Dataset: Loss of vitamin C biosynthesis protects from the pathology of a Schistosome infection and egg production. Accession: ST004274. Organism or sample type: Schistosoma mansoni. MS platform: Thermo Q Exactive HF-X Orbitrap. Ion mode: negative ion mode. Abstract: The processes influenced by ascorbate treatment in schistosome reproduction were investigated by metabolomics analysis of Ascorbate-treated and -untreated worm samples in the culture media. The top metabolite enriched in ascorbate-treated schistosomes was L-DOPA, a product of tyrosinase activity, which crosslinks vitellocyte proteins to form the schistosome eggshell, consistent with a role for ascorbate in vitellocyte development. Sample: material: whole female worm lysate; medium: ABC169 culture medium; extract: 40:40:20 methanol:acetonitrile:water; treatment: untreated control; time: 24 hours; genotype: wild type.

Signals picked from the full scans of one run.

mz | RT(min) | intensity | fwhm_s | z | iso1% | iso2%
260.125 | 8.73 | 2.6e5 | 16 | - | - | -
165.983 | 8.73 | 1.1e5 | 21 | - | - | -
207.044 | 8.73 | 1.1e5 | 14 | - | - | -
137.967 | 8.73 | 1.1e5 | 9 | - | - | -
279.233 | 8.73 | 9.9e4 | 14 | - | - | -
171.006 | 8.75 | 1.1e6 | 11 | - | - | -
193.035 | 8.75 | 1.1e6 | 25 | 1 | 10 | -
274.141 | 8.75 | 3.2e5 | 14 | - | - | -
202.120 | 8.75 | 2.5e5 | 15 | - | - | -
242.078 | 8.75 | 2.3e5 | 10 | - | - | -
196.073 | 8.75 | 1.8e5 | 8 | - | - | -
347.121 | 8.75 | 1.0e5 | 10 | - | - | -
673.202 | 8.77 | 3.2e5 | 10 | - | - | -
265.083 | 8.77 | 2.7e5 | 26 | - | - | -
299.065 | 8.77 | 1.1e5 | 8 | - | - | -
203.056 | 8.77 | 9.7e4 | 6 | - | - | -
164.980 | 8.79 | 1.3e6 | 9 | - | - | -
189.052 | 8.79 | 2.2e5 | 19 | - | - | -
157.006 | 8.79 | 1.2e5 | 30 | - | - | -
78.959 | 8.81 | 2.9e6 | 7 | - | - | -
165.059 | 8.81 | 1.2e6 | 7 | - | - | -
165.016 | 8.81 | 8.0e5 | 26 | - | - | -
374.157 | 8.81 | 7.4e5 | 10 | 1 | 22 | -
124.040 | 8.81 | 6.1e5 | 216 | - | - | -
181.009 | 8.81 | 1.4e5 | 14 | - | - | -
232.925 | 8.81 | 1.3e5 | 8 | - | - | -
173.957 | 8.81 | 1.2e5 | 13 | - | - | -
137.996 | 8.81 | 1.0e5 | 9 | - | - | -
558.064 | 8.83 | 1.7e6 | 17 | 1 | 19 | 7
258.921 | 8.83 | 1.0e5 | 10 | - | - | -
219.062 | 8.85 | 4.2e5 | 29 | - | - | -
343.995 | 8.85 | 3.3e5 | 13 | - | - | -
255.230 | 8.85 | 2.6e5 | 33 | - | - | -
255.310 | 8.85 | 1.3e5 | 10 | - | - | -
248.973 | 8.85 | 1.1e5 | 61 | - | - | -
174.041 | 8.86 | 9.9e5 | 8 | 1 | 6 | -
337.001 | 8.86 | 1.9e5 | 24 | - | - | -
209.012 | 8.86 | 1.0e5 | 25 | - | - | -
246.073 | 8.88 | 3.4e5 | 18 | - | - | -
341.109 | 8.88 | 3.2e5 | 10 | - | - | -
276.084 | 8.88 | 2.3e5 | 11 | - | - | -
228.063 | 8.88 | 2.1e5 | 16 | - | - | -
137.044 | 8.88 | 9.7e4 | 15 | - | - | -
401.130 | 8.88 | 9.5e4 | 14 | - | - | -
323.029 | 8.90 | 1.4e6 | 8 | 1 | 11 | -
201.052 | 8.90 | 1.9e5 | 27 | - | - | -
243.027 | 8.90 | 1.3e5 | 7 | - | - | -
467.035 | 8.90 | 1.2e5 | 10 | - | - | -
445.053 | 8.92 | 2.0e6 | 10 | 1 | 12 | -
164.979 | 8.92 | 6.8e5 | 13 | - | - | -
413.123 | 8.92 | 2.8e5 | 10 | - | - | -
352.997 | 8.92 | 2.2e5 | 8 | - | - | -
165.058 | 8.94 | 6.7e5 | 8 | - | - | -
255.237 | 8.94 | 3.2e5 | 17 | - | - | -
303.095 | 8.94 | 1.6e5 | 11 | - | - | -
206.058 | 8.94 | 1.6e5 | 8 | - | - | -
354.994 | 8.94 | 1.1e5 | 10 | - | - | -
119.059 | 8.96 | 1.7e5 | 52 | - | - | -
330.094 | 8.96 | 1.3e5 | 13 | - | - | -
88.056 | 8.96 | 1.3e5 | 46 | - | - | -
89.026 | 8.98 | 3.6e5 | 13 | - | - | -
168.991 | 9.00 | 1.2e6 | 7 | 1 | 6 | -
291.083 | 9.00 | 1.1e6 | 25 | 1 | 12 | -
246.968 | 9.00 | 6.3e5 | 8 | - | - | -
338.989 | 9.00 | 5.0e5 | 7 | - | - | -
324.945 | 9.00 | 4.2e5 | 8 | - | - | -
374.132 | 9.00 | 2.4e5 | 21 | - | - | -
335.018 | 9.00 | 2.3e5 | 7 | - | - | -
114.936 | 9.00 | 1.9e5 | 65 | - | - | -
228.958 | 9.00 | 1.5e5 | 8 | - | - | -
644.030 | 9.00 | 1.4e5 | 17 | - | - | -
302.533 | 9.02 | 1.5e6 | 16 | 2 | 22 | -
628.056 | 9.02 | 4.7e5 | 20 | 1 | 28 | -
266.968 | 9.02 | 2.3e5 | 13 | - | - | -
348.001 | 9.02 | 1.8e5 | 6 | - | - | -
401.016 | 9.02 | 1.3e5 | 11 | - | - | -
463.168 | 9.02 | 1.1e5 | 6 | - | - | -
462.220 | 9.02 | 1.1e5 | 10 | - | - | -
283.258 | 9.02 | 1.0e5 | 11 | - | - | -
101.061 | 9.04 | 2.1e6 | 16 | - | - | -
165.007 | 9.04 | 1.3e5 | 9 | - | - | -
726.033 | 9.04 | 1.3e5 | 16 | - | - | -
137.986 | 9.04 | 1.2e5 | 36 | - | - | -
340.125 | 9.04 | 1.2e5 | 6 | - | - | -
382.550 | 9.06 | 3.0e5 | 13 | 2 | 30 | -
399.010 | 9.06 | 2.3e5 | 7 | - | - | -
400.146 | 9.06 | 2.3e5 | 8 | - | - | -
326.934 | 9.06 | 2.0e5 | 9 | - | - | -
306.989 | 9.06 | 1.8e5 | 15 | - | - | -
270.968 | 9.06 | 1.1e5 | 16 | - | - | -
88.056 | 9.06 | 9.6e4 | 6 | - | - | -
194.946 | 9.08 | 2.7e6 | 5 | - | - | -
106.041 | 9.08 | 3.5e5 | 28 | - | - | -
958.663 | 9.08 | 1.4e5 | 6 | - | - | -
200.943 | 9.08 | 1.1e5 | 30 | - | - | -
174.947 | 9.09 | 1.7e6 | 24 | - | - | -
178.973 | 9.09 | 7.7e5 | 32 | - | - | -
326.989 | 9.09 | 5.3e5 | 7 | - | - | -
232.902 | 9.09 | 2.7e5 | 10 | - | - | -
98.974 | 9.09 | 1.9e5 | 17 | - | - | -
449.153 | 9.09 | 1.8e5 | 9 | - | - | -
350.934 | 9.09 | 1.0e5 | 5 | - | - | -
229.012 | 9.11 | 3.2e6 | 10 | 1 | 6 | -
176.936 | 9.11 | 1.5e6 | 9 | - | - | -
147.030 | 9.11 | 7.7e5 | 9 | - | - | -
73.029 | 9.11 | 7.1e5 | 11 | - | - | -
314.905 | 9.11 | 2.7e5 | 10 | - | - | -
170.997 | 9.11 | 2.3e5 | 17 | - | - | -
292.924 | 9.11 | 2.1e5 | 7 | - | - | -
196.895 | 9.11 | 2.0e5 | 11 | - | - | -
386.955 | 9.11 | 2.0e5 | 8 | - | - | -
225.400 | 9.11 | 1.7e5 | 23 | - | - | -
336.887 | 9.11 | 1.5e5 | 11 | - | - | -
255.225 | 9.11 | 1.3e5 | 13 | - | - | -
296.869 | 9.11 | 1.2e5 | 10 | - | - | -
459.031 | 9.11 | 1.2e5 | 7 | - | - | -
94.981 | 9.13 | 2.1e6 | 5 | - | - | -
254.913 | 9.13 | 1.2e6 | 10 | - | - | -
216.928 | 9.13 | 7.0e5 | 11 | - | - | -
236.903 | 9.13 | 6.3e5 | 10 | - | - | -
545.980 | 9.13 | 5.3e5 | 13 | 1 | 12 | -
289.115 | 9.13 | 4.0e5 | 11 | - | - | -
314.880 | 9.13 | 3.5e5 | 11 | - | - | -
334.880 | 9.13 | 3.0e5 | 8 | - | - | -
181.014 | 9.13 | 2.9e5 | 14 | - | - | -
523.998 | 9.13 | 2.3e5 | 10 | - | - | -
425.856 | 9.13 | 1.5e5 | 15 | - | - | -
322.044 | 9.13 | 1.4e5 | 9 | - | - | -
138.980 | 9.13 | 1.4e5 | 9 | - | - | -
352.861 | 9.13 | 1.3e5 | 11 | - | - | -
198.918 | 9.13 | 1.3e5 | 21 | - | - | -
958.997 | 9.13 | 1.2e5 | 16 | - | - | -
297.153 | 9.13 | 1.0e5 | 33 | - | - | -
112.040 | 9.15 | 5.5e5 | 31 | - | - | -
165.058 | 9.15 | 4.7e5 | 8 | - | - | -
96.987 | 9.15 | 4.1e5 | 11 | - | - | -
179.014 | 9.15 | 2.7e5 | 9 | - | - | -
495.183 | 9.15 | 2.6e5 | 9 | - | - | -
96.960 | 9.15 | 2.3e5 | 7 | - | - | -
190.018 | 9.15 | 1.8e5 | 15 | - | - | -
416.966 | 9.15 | 1.5e5 | 11 | - | - | -
308.058 | 9.15 | 1.4e5 | 16 | - | - | -
175.946 | 9.15 | 1.1e5 | 23 | - | - | -
191.020 | 9.17 | 6.3e5 | 46 | - | - | -
356.999 | 9.17 | 3.2e5 | 10 | - | - | -
347.040 | 9.17 | 2.2e5 | 10 | - | - | -
561.955 | 9.17 | 1.8e5 | 11 | - | - | -
408.011 | 9.17 | 1.7e5 | 8 | - | - | -
853.052 | 9.17 | 1.2e5 | 8 | - | - | -
378.981 | 9.17 | 1.2e5 | 25 | - | - | -
146.017 | 9.17 | 1.1e5 | 9 | - | - | -
312.891 | 9.17 | 1.0e5 | 31 | - | - | -
448.004 | 9.19 | 7.4e5 | 9 | 1 | 13 | -
508.012 | 9.19 | 3.2e5 | 13 | 1 | 18 | -
427.019 | 9.19 | 2.8e5 | 7 | - | - | -
503.999 | 9.19 | 2.7e5 | 9 | - | - | -
137.024 | 9.19 | 1.9e5 | 93 | - | - | -
255.308 | 9.19 | 1.5e5 | 34 | - | - | -
360.116 | 9.19 | 1.1e5 | 16 | - | - | -
101.061 | 9.21 | 2.1e6 | 15 | - | - | -
316.954 | 9.21 | 3.4e5 | 8 | - | - | -
463.978 | 9.21 | 2.8e5 | 15 | - | - | -
252.924 | 9.21 | 2.8e5 | 29 | - | - | -
255.225 | 9.21 | 1.4e5 | 12 | - | - | -
583.937 | 9.21 | 1.3e5 | 7 | - | - | -
567.963 | 9.21 | 1.3e5 | 10 | - | - | -
425.862 | 9.21 | 1.2e5 | 6 | - | - | -
78.946 | 9.21 | 1.1e5 | 12 | - | - | -
202.072 | 9.21 | 1.0e5 | 51 | - | - | -
175.025 | 9.23 | 1.4e6 | 8 | 1 | 6 | -
164.981 | 9.23 | 3.9e5 | 15 | - | - | -
234.914 | 9.23 | 2.8e5 | 29 | - | - | -
96.952 | 9.23 | 2.2e5 | 9 | - | - | -
94.030 | 9.23 | 1.4e5 | 78 | - | - | -
119.011 | 9.23 | 1.4e5 | 15 | - | - | -
121.005 | 9.23 | 1.3e5 | 14 | - | - | -
255.159 | 9.23 | 1.2e5 | 16 | - | - | -
315.958 | 9.23 | 9.9e4 | 8 | - | - | -
165.015 | 9.25 | 3.6e5 | 10 | - | - | -
959.331 | 9.25 | 1.0e5 | 7 | - | - | -
94.981 | 9.27 | 2.6e6 | 9 | - | - | -
210.028 | 9.27 | 4.3e5 | 8 | - | - | -
160.025 | 9.27 | 2.1e5 | 13 | - | - | -
115.004 | 9.29 | 2.3e6 | 7 | - | - | -
179.014 | 9.29 | 2.9e5 | 7 | - | - | -
173.118 | 9.29 | 1.1e5 | 38 | - | - | -
166.014 | 9.31 | 1.2e5 | 12 | - | - | -
101.024 | 9.32 | 2.0e6 | 14 | - | - | -
145.014 | 9.32 | 1.5e6 | 7 | - | - | -
392.943 | 9.32 | 2.4e5 | 10 | - | - | -
198.954 | 9.32 | 1.5e5 | 22 | - | - | -
88.042 | 9.34 | 2.6e5 | 7 | - | - | -
315.965 | 9.34 | 1.7e5 | 10 | - | - | -
121.032 | 9.34 | 1.0e5 | 26 | - | - | -
289.033 | 9.36 | 9.5e5 | 10 | 1 | 8 | -
165.015 | 9.36 | 3.7e5 | 16 | - | - | -
179.014 | 9.36 | 3.5e5 | 12 | - | - | -
210.008 | 9.36 | 2.1e5 | 9 | - | - | -
121.055 | 9.36 | 1.3e5 | 10 | - | - | -
260.976 | 9.36 | 9.6e4 | 47 | - | - | -
